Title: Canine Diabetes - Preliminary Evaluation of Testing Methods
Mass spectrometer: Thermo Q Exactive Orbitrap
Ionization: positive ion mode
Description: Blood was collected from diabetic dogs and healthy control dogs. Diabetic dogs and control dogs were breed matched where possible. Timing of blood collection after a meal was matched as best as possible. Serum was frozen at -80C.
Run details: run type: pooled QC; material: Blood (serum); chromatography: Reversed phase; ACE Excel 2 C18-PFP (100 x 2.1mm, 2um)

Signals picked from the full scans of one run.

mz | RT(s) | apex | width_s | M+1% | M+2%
104.008 | 35 | 1.6e5 | 3 | - | -
173.929 | 35 | 1.6e5 | 2 | - | -
142.989 | 35 | 1.6e5 | 2 | - | -
135.494 | 35 | 1.6e5 | 2 | - | -
73.532 | 35 | 1.4e5 | 2 | - | -
142.977 | 35 | 1.3e5 | 3 | - | -
199.913 | 35 | 1.3e5 | 2 | - | -
106.963 | 35 | 1.2e5 | 2 | - | -
169.976 | 35 | 1.1e5 | 3 | - | -
113.528 | 35 | 1.1e5 | 2 | - | -
111.976 | 35 | 1.1e5 | 2 | - | -
88.521 | 35 | 1.1e5 | 4 | - | -
88.990 | 35 | 1.0e5 | 2 | - | -
146.944 | 35 | 1.0e5 | 2 | - | -
145.035 | 35 | 7.5e5 | 3 | - | -
108.536 | 35 | 7.1e5 | 3 | - | -
137.997 | 35 | 6.8e5 | 2 | - | -
114.497 | 35 | 6.2e5 | 2 | - | -
106.475 | 35 | 6.2e5 | 2 | - | -
167.963 | 35 | 5.9e5 | 2 | - | -
105.976 | 35 | 5.7e5 | 2 | - | -
99.003 | 35 | 5.7e5 | 3 | - | -
97.991 | 35 | 4.1e5 | 3 | - | -
91.024 | 35 | 3.4e5 | 3 | - | -
100.029 | 35 | 3.3e5 | 3 | - | -
83.037 | 35 | 2.6e5 | 2 | - | -
125.486 | 35 | 2.4e5 | 3 | - | -
81.014 | 35 | 2.3e5 | 3 | - | -
190.002 | 35 | 2.2e5 | 3 | - | -
147.989 | 35 | 2.2e5 | 2 | - | -
105.492 | 35 | 2.0e5 | 2 | - | -
194.974 | 35 | 2.0e5 | 2 | - | -
126.937 | 35 | 1.8e5 | 2 | - | -
271.916 | 35 | 1.8e5 | 2 | - | -
135.994 | 35 | 1.8e5 | 2 | - | -
90.020 | 35 | 1.6e5 | 2 | - | -
106.539 | 35 | 1.6e5 | 3 | - | -
123.502 | 35 | 1.5e5 | 2 | - | -
86.962 | 35 | 1.4e5 | 2 | - | -
132.903 | 35 | 1.1e5 | 2 | - | -
134.996 | 35 | 1.0e5 | 2 | - | -
151.004 | 36 | 3.6e5 | 2 | - | -
157.974 | 36 | 3.3e5 | 26 | - | -
163.045 | 36 | 2.7e5 | 3 | - | -
173.030 | 36 | 2.0e5 | 3 | - | -
233.966 | 36 | 1.8e5 | 2 | - | -
104.523 | 36 | 1.8e5 | 3 | - | -
168.024 | 36 | 1.4e5 | 3 | - | -
102.518 | 36 | 1.4e5 | 3 | - | -
177.957 | 36 | 1.3e5 | 4 | - | -
116.002 | 36 | 1.3e5 | 3 | - | -
128.934 | 36 | 1.2e5 | 2 | - | -
124.039 | 36 | 1.0e5 | 4 | - | -
144.982 | 36 | 2.4e5 | 3 | - | -
176.980 | 36 | 1.6e5 | 3 | - | -
146.980 | 36 | 1.0e5 | 3 | - | -
142.962 | 36 | 2.2e5 | 4 | - | -
146.937 | 36 | 1.2e5 | 4 | - | -
193.989 | 36 | 1.1e5 | 2 | - | -
135.945 | 37 | 2.6e5 | 24 | - | -
153.956 | 37 | 1.2e5 | 22 | - | -
128.070 | 37 | 6.7e5 | 2 | 9 | -
127.080 | 37 | 2.2e5 | 1 | - | -
115.086 | 37 | 7.2e5 | 1 | 5 | -
146.081 | 37 | 1.6e5 | 2 | - | -
185.089 | 38 | 1.9e5 | 2 | - | -
153.121 | 38 | 6.9e5 | 2 | 8 | -
136.973 | 38 | 6.9e5 | 3 | - | -
175.124 | 38 | 3.8e5 | 2 | 11 | -
204.960 | 38 | 3.3e5 | 3 | - | -
193.972 | 38 | 2.9e5 | 3 | - | -
161.087 | 38 | 2.4e5 | 2 | - | -
152.946 | 38 | 2.3e5 | 4 | - | -
155.079 | 38 | 1.9e5 | 2 | - | -
191.097 | 38 | 1.4e5 | 2 | - | -
145.113 | 38 | 4.7e5 | 2 | - | -
159.129 | 38 | 3.9e5 | 2 | - | -
197.127 | 38 | 1.8e5 | 2 | - | -
227.137 | 38 | 1.6e5 | 2 | - | -
175.102 | 38 | 1.5e5 | 2 | - | -
249.140 | 38 | 1.6e5 | 2 | - | -
211.142 | 38 | 1.4e5 | 2 | - | -
149.078 | 39 | 1.4e5 | 3 | - | -
263.156 | 39 | 1.3e5 | 2 | - | -
210.977 | 39 | 6.8e5 | 2 | - | -
282.056 | 39 | 6.2e5 | 2 | - | -
351.044 | 39 | 6.1e5 | 2 | 8 | -
194.003 | 39 | 5.0e5 | 2 | - | -
439.098 | 39 | 4.2e5 | 2 | 15 | -
126.016 | 39 | 3.8e5 | 2 | - | -
123.063 | 39 | 3.7e5 | 3 | - | -
403.058 | 39 | 3.7e5 | 2 | - | -
137.078 | 39 | 3.0e5 | 3 | - | -
491.112 | 39 | 2.8e5 | 2 | - | -
438.097 | 39 | 2.8e5 | 2 | - | -
152.069 | 39 | 2.5e5 | 2 | - | -
94.047 | 39 | 2.5e5 | 2 | - | -
455.071 | 39 | 2.3e5 | 2 | - | -
298.030 | 39 | 2.2e5 | 2 | - | -
262.991 | 39 | 2.2e5 | 2 | - | -
246.016 | 39 | 2.2e5 | 2 | - | -
315.004 | 39 | 2.2e5 | 1 | - | -
83.022 | 39 | 2.0e5 | 3 | - | -
543.125 | 39 | 1.9e5 | 2 | - | -
122.079 | 39 | 1.7e5 | 3 | - | -
542.124 | 39 | 1.6e5 | 2 | - | -
559.099 | 39 | 1.5e5 | 2 | - | -
507.085 | 39 | 1.5e5 | 2 | - | -
165.110 | 39 | 1.4e5 | 3 | - | -
272.946 | 39 | 1.4e5 | 3 | - | -
361.000 | 39 | 1.4e5 | 2 | - | -
419.032 | 39 | 1.3e5 | 2 | - | -
611.112 | 39 | 1.2e5 | 2 | - | -
108.074 | 39 | 1.2e5 | 3 | - | -
454.070 | 39 | 1.2e5 | 2 | - | -
333.069 | 39 | 1.2e5 | 2 | - | -
141.989 | 39 | 1.2e5 | 2 | - | -
506.084 | 39 | 1.1e5 | 2 | - | -
136.057 | 39 | 1.1e5 | 2 | - | -
152.992 | 39 | 1.1e5 | 2 | - | -
151.073 | 39 | 1.1e5 | 3 | - | -
421.122 | 39 | 1.0e5 | 1 | - | -
125.078 | 39 | 1.0e5 | 3 | - | -
578.164 | 39 | 9.9e4 | 1 | - | -
266.082 | 39 | 8.0e5 | 2 | - | -
118.066 | 39 | 7.2e5 | 2 | - | -
161.055 | 39 | 7.2e5 | 2 | - | -
230.042 | 39 | 7.1e5 | 2 | - | -
387.084 | 39 | 6.9e5 | 2 | 9 | -
371.110 | 39 | 6.8e5 | 2 | 9 | -
318.096 | 39 | 6.7e5 | 2 | - | -
299.030 | 39 | 6.6e5 | 2 | - | -
88.068 | 39 | 5.9e5 | 2 | - | -
334.069 | 39 | 5.8e5 | 2 | - | -
370.109 | 39 | 4.5e5 | 2 | - | -
423.124 | 39 | 4.3e5 | 2 | - | -
256.973 | 39 | 3.9e5 | 3 | - | -
386.083 | 39 | 3.9e5 | 2 | - | -
125.090 | 39 | 3.6e5 | 3 | - | -
108.063 | 39 | 3.3e5 | 4 | - | -
422.123 | 39 | 3.0e5 | 2 | - | -
121.083 | 39 | 2.9e5 | 3 | - | -
137.057 | 39 | 2.9e5 | 2 | - | -
135.099 | 39 | 2.8e5 | 3 | - | -
149.115 | 39 | 2.6e5 | 3 | - | -
350.043 | 39 | 2.4e5 | 2 | - | -
308.987 | 39 | 2.2e5 | 2 | - | -
475.138 | 39 | 2.2e5 | 2 | - | -
137.019 | 39 | 2.1e5 | 3 | - | -
367.018 | 39 | 2.1e5 | 2 | - | -
107.068 | 39 | 2.0e5 | 3 | - | -
151.094 | 39 | 2.0e5 | 3 | - | -
177.028 | 39 | 2.0e5 | 2 | - | -
490.110 | 39 | 1.9e5 | 2 | - | -
474.137 | 39 | 1.9e5 | 2 | - | -
402.057 | 39 | 1.9e5 | 2 | - | -
116.029 | 39 | 1.8e5 | 2 | - | -
527.151 | 39 | 1.8e5 | 2 | - | -
317.095 | 39 | 1.7e5 | 2 | - | -
595.139 | 39 | 1.6e5 | 1 | - | -
213.068 | 39 | 1.6e5 | 2 | - | -
265.081 | 39 | 1.5e5 | 2 | - | -
526.150 | 39 | 1.5e5 | 2 | - | -
345.027 | 39 | 1.4e5 | 2 | - | -
594.137 | 39 | 1.4e5 | 1 | - | -
106.078 | 39 | 1.3e5 | 2 | - | -
117.065 | 39 | 1.3e5 | 3 | - | -
369.109 | 39 | 1.2e5 | 2 | - | -
647.152 | 39 | 1.2e5 | 1 | - | -
579.165 | 39 | 1.2e5 | 1 | - | -
646.152 | 39 | 1.1e5 | 1 | - | -
385.082 | 39 | 1.1e5 | 1 | - | -
239.999 | 39 | 1.1e5 | 2 | - | -
99.063 | 39 | 1.1e5 | 3 | - | -
84.064 | 39 | 1.0e5 | 7 | - | -
95.043 | 39 | 1.0e5 | 3 | - | -
177.146 | 39 | 9.9e4 | 3 | - | -
165.013 | 39 | 3.5e5 | 3 | - | -
80.068 | 39 | 2.7e5 | 3 | - | -
293.013 | 39 | 2.1e5 | 2 | - | -
109.058 | 39 | 1.9e5 | 3 | - | -
109.041 | 39 | 1.5e5 | 2 | - | -
141.073 | 39 | 1.4e5 | 4 | - | -
119.061 | 39 | 1.4e5 | 3 | - | -
113.078 | 39 | 1.2e5 | 3 | - | -
94.084 | 39 | 1.2e5 | 3 | - | -
241.084 | 39 | 1.2e5 | 2 | - | -
188.987 | 39 | 7.2e5 | 3 | - | -
103.019 | 39 | 1.2e5 | 3 | - | -
109.027 | 39 | 1.1e5 | 2 | - | -
168.093 | 40 | 5.9e5 | 2 | - | -
154.984 | 40 | 4.8e5 | 3 | - | -
184.066 | 40 | 2.5e5 | 2 | - | -
220.106 | 40 | 2.2e5 | 1 | - | -
272.120 | 40 | 2.0e5 | 2 | - | -
126.085 | 40 | 1.1e5 | 4 | - | -
286.136 | 40 | 1.0e5 | 1 | - | -
153.027 | 40 | 1.0e5 | 2 | - | -
182.108 | 40 | 2.7e5 | 2 | - | -
170.956 | 40 | 2.2e5 | 3 | - | -
234.122 | 40 | 1.6e5 | 1 | - | -
259.055 | 40 | 1.2e5 | 1 | - | -
229.082 | 40 | 7.0e5 | 1 | 7 | -
247.039 | 40 | 6.3e5 | 2 | - | -
253.047 | 40 | 2.6e5 | 1 | - | -
235.090 | 40 | 2.6e5 | 1 | - | -
239.148 | 40 | 1.8e5 | 1 | - | -
192.083 | 40 | 1.4e5 | 1 | - | -
291.162 | 40 | 1.2e5 | 1 | - | -
225.063 | 40 | 1.2e5 | 1 | - | -
187.135 | 40 | 5.5e5 | 2 | - | -
199.124 | 40 | 3.9e5 | 1 | - | -
245.129 | 40 | 1.2e5 | 1 | - | -
157.074 | 40 | 1.1e5 | 2 | - | -
192.109 | 41 | 4.6e5 | 2 | - | -
192.116 | 41 | 3.9e5 | 2 | - | -
112.058 | 41 | 3.8e5 | 1 | - | -
203.109 | 41 | 3.3e5 | 1 | - | -
234.142 | 41 | 2.8e5 | 2 | - | -
258.957 | 41 | 2.3e5 | 1 | - | -
140.020 | 41 | 1.5e5 | 2 | - | -
148.998 | 41 | 1.3e5 | 2 | - | -
160.506 | 41 | 1.2e5 | 2 | - | -
197.100 | 41 | 8.0e5 | 1 | - | -
122.027 | 41 | 6.8e5 | 2 | - | -
379.217 | 41 | 3.4e5 | 1 | 13 | -
108.536 | 41 | 2.7e5 | 3 | - | -
166.017 | 41 | 2.6e5 | 2 | - | -
102.013 | 41 | 1.7e5 | 4 | - | -
163.116 | 41 | 1.7e5 | 1 | - | -
180.126 | 41 | 1.4e5 | 1 | - | -
211.126 | 41 | 1.2e5 | 1 | - | -
287.032 | 41 | 4.6e5 | 2 | - | -
208.084 | 41 | 3.2e5 | 2 | - | -
135.945 | 41 | 2.2e5 | 4 | - | -
152.997 | 41 | 2.1e5 | 4 | - | -
257.071 | 41 | 2.0e5 | 2 | - | -
152.057 | 41 | 1.4e5 | 2 | - | -
190.002 | 41 | 1.3e5 | 4 | - | -
70.065 | 41 | 1.2e5 | 2 | - | -
205.578 | 41 | 1.1e5 | 1 | - | -
395.190 | 41 | 9.8e4 | 1 | - | -
292.197 | 41 | 7.2e5 | 1 | 12 | -
206.081 | 41 | 5.5e5 | 1 | 16 | -
132.030 | 41 | 4.5e5 | 1 | - | -
132.070 | 41 | 3.8e5 | 2 | - | -
176.115 | 41 | 3.4e5 | 2 | - | -
133.077 | 41 | 3.2e5 | 2 | - | -
133.544 | 41 | 2.6e5 | 2 | - | -
233.121 | 41 | 2.3e5 | 1 | - | -
269.976 | 41 | 2.2e5 | 2 | - | -
151.087 | 41 | 1.9e5 | 2 | - | -
143.052 | 41 | 1.5e5 | 2 | - | -
186.102 | 41 | 1.4e5 | 2 | - | -
286.025 | 41 | 1.4e5 | 2 | - | -
151.052 | 41 | 1.4e5 | 2 | - | -
113.054 | 41 | 1.3e5 | 2 | - | -
131.974 | 41 | 1.3e5 | 3 | - | -
169.098 | 41 | 5.1e5 | 2 | - | -
81.521 | 41 | 4.9e5 | 3 | - | -
271.060 | 41 | 4.8e5 | 2 | - | -
162.044 | 41 | 4.4e5 | 2 | 16 | -
150.536 | 41 | 3.9e5 | 2 | - | -
145.487 | 41 | 2.7e5 | 2 | - | -
86.065 | 41 | 2.2e5 | 2 | - | -
249.095 | 41 | 2.2e5 | 1 | - | -
203.128 | 41 | 1.8e5 | 2 | - | -
147.990 | 41 | 1.7e5 | 2 | - | -
161.969 | 41 | 1.7e5 | 3 | - | -
175.470 | 41 | 1.6e5 | 2 | - | -
200.013 | 41 | 1.3e5 | 1 | - | -
118.942 | 42 | 7.9e5 | 3 | - | -
192.074 | 42 | 5.9e5 | 1 | - | -
139.963 | 42 | 3.9e5 | 3 | - | -
98.512 | 42 | 3.4e5 | 3 | - | -
100.033 | 42 | 3.3e5 | 3 | - | -
294.905 | 42 | 3.0e5 | 2 | - | -
184.969 | 42 | 2.5e5 | 2 | - | -
136.482 | 42 | 2.2e5 | 2 | - | -
176.980 | 42 | 1.7e5 | 2 | - | -
183.988 | 42 | 1.6e5 | 3 | - | -
153.555 | 42 | 1.5e5 | 2 | - | -
140.053 | 42 | 1.5e5 | 2 | - | -
207.985 | 42 | 1.3e5 | 2 | - | -
141.531 | 42 | 1.1e5 | 2 | - | -
184.544 | 42 | 1.1e5 | 1 | - | -
105.003 | 42 | 9.9e4 | 3 | - | -
136.953 | 42 | 5.2e5 | 3 | - | -
329.942 | 42 | 2.0e5 | 2 | - | -
175.538 | 42 | 1.6e5 | 1 | - | -
82.537 | 42 | 1.4e5 | 3 | - | -
199.996 | 42 | 1.3e5 | 2 | - | -
182.092 | 42 | 1.2e5 | 2 | - | -
101.528 | 42 | 1.2e5 | 3 | - | -
121.012 | 42 | 7.2e5 | 2 | - | -
70.013 | 42 | 6.9e5 | 3 | - | -
148.004 | 42 | 5.3e5 | 2 | - | -
91.027 | 42 | 5.0e5 | 3 | - | -
132.520 | 42 | 3.6e5 | 2 | - | -
112.007 | 42 | 3.3e5 | 2 | - | -
180.076 | 42 | 3.3e5 | 2 | - | -
200.995 | 42 | 3.1e5 | 3 | - | -
74.023 | 42 | 2.9e5 | 2 | - | -
186.980 | 42 | 2.5e5 | 3 | - | -
176.971 | 42 | 2.4e5 | 4 | - | -
162.998 | 42 | 2.2e5 | 3 | - | -
131.501 | 42 | 2.2e5 | 1 | - | -
140.506 | 42 | 2.0e5 | 2 | - | -
177.979 | 42 | 1.8e5 | 3 | - | -
92.522 | 42 | 1.8e5 | 3 | - | -
130.016 | 42 | 1.7e5 | 2 | - | -
128.998 | 42 | 1.7e5 | 2 | - | -
105.547 | 42 | 1.4e5 | 2 | - | -
156.995 | 42 | 1.3e5 | 2 | - | -
110.009 | 42 | 1.3e5 | 3 | - | -
220.967 | 42 | 1.1e5 | 2 | - | -
259.059 | 42 | 1.1e5 | 1 | - | -
97.991 | 42 | 1.1e5 | 3 | - | -
164.948 | 42 | 9.9e4 | 3 | - | -
184.985 | 42 | 5.3e5 | 3 | - | -
171.089 | 42 | 4.6e5 | 2 | - | -
403.092 | 42 | 3.8e5 | 1 | - | -
157.974 | 42 | 2.0e5 | 3 | - | -
143.039 | 42 | 2.0e5 | 4 | - | -
123.044 | 42 | 1.7e5 | 89 | - | -
96.068 | 42 | 1.4e5 | 3 | - | -
79.519 | 42 | 1.4e5 | 2 | - | -
88.525 | 42 | 1.1e5 | 3 | - | -
123.515 | 42 | 1.1e5 | 2 | - | -
138.034 | 42 | 1.1e5 | 4 | - | -
109.076 | 42 | 1.0e5 | 3 | - | -
312.979 | 42 | 7.4e5 | 2 | 11 | -
130.008 | 42 | 7.3e5 | 4 | - | -
102.034 | 42 | 7.0e5 | 3 | - | -
330.990 | 42 | 6.6e5 | 2 | 12 | -
342.006 | 42 | 3.7e5 | 1 | - | -
111.039 | 42 | 2.7e5 | 3 | - | -
106.992 | 42 | 2.7e5 | 4 | - | -
177.055 | 42 | 9.9e4 | 1 | - | -
269.017 | 43 | 6.9e5 | 2 | - | -
222.053 | 43 | 5.0e5 | 1 | 18 | -
134.987 | 43 | 3.3e5 | 3 | - | -
244.986 | 43 | 2.2e5 | 2 | - | -
186.956 | 43 | 2.2e5 | 4 | - | -
97.008 | 43 | 1.6e5 | 4 | - | -
213.047 | 43 | 1.4e5 | 1 | - | -
99.003 | 43 | 1.2e5 | 4 | - | -
396.931 | 43 | 1.2e5 | 1 | - | -
198.980 | 43 | 1.2e5 | 2 | - | -
322.034 | 43 | 6.1e5 | 2 | 11 | -
346.949 | 43 | 3.4e5 | 1 | - | -
191.013 | 43 | 3.0e5 | 2 | 15 | -
216.992 | 43 | 3.0e5 | 2 | - | -
350.029 | 43 | 2.4e5 | 1 | - | -
364.960 | 43 | 1.9e5 | 2 | - | -
163.018 | 43 | 1.7e5 | 2 | - | -
478.982 | 43 | 1.6e5 | 1 | - | -
207.007 | 43 | 1.5e5 | 2 | - | -
294.039 | 43 | 1.4e5 | 2 | - | -
277.013 | 43 | 1.2e5 | 2 | - | -
173.002 | 43 | 1.1e5 | 2 | - | -
368.981 | 43 | 1.0e5 | 1 | - | -
156.026 | 43 | 2.6e5 | 2 | - | -
336.049 | 43 | 1.8e5 | 1 | - | -
304.023 | 43 | 1.6e5 | 2 | - | -
106.086 | 43 | 1.3e5 | 2 | - | -
217.997 | 43 | 1.3e5 | 2 | - | -
306.039 | 43 | 1.1e5 | 1 | - | -
74.060 | 43 | 8.1e5 | 11 | 5 | -
284.979 | 43 | 2.3e5 | 2 | - | -
252.968 | 43 | 2.2e5 | 2 | - | -
204.017 | 43 | 1.5e5 | 3 | - | -
174.007 | 43 | 1.1e5 | 1 | - | -
256.984 | 43 | 1.1e5 | 2 | - | -
154.047 | 44 | 2.2e5 | 2 | - | -
229.060 | 44 | 1.2e5 | 2 | - | -
114.091 | 44 | 1.4e5 | 12 | - | -
84.044 | 45 | 1.6e5 | 10 | - | -
130.050 | 45 | 7.6e5 | 3 | 6 | -
121.570 | 45 | 5.0e5 | 4 | - | -
212.102 | 45 | 4.8e5 | 4 | 8 | -
170.042 | 45 | 3.0e5 | 2 | - | -
168.960 | 45 | 1.3e5 | 3 | - | -
145.944 | 45 | 1.2e5 | 3 | - | -
150.112 | 46 | 4.6e5 | 2 | - | -
149.940 | 46 | 7.2e5 | 5 | - | -
131.930 | 46 | 5.1e5 | 5 | - | -
198.084 | 46 | 4.0e5 | 2 | - | -
114.055 | 46 | 3.1e5 | 11 | - | -
119.089 | 46 | 1.8e5 | 8 | - | -
120.077 | 46 | 3.7e5 | 4 | - | -
151.937 | 46 | 2.4e5 | 5 | - | -
120.102 | 46 | 1.9e5 | 2 | - | -
113.071 | 46 | 1.7e5 | 3 | 17 | -
126.924 | 46 | 1.6e5 | 4 | - | -
108.914 | 46 | 1.6e5 | 4 | - | -
260.055 | 46 | 1.5e5 | 2 | - | -
133.926 | 46 | 1.5e5 | 5 | - | -
177.099 | 46 | 1.0e5 | 2 | - | -
167.074 | 46 | 1.6e5 | 2 | - | -
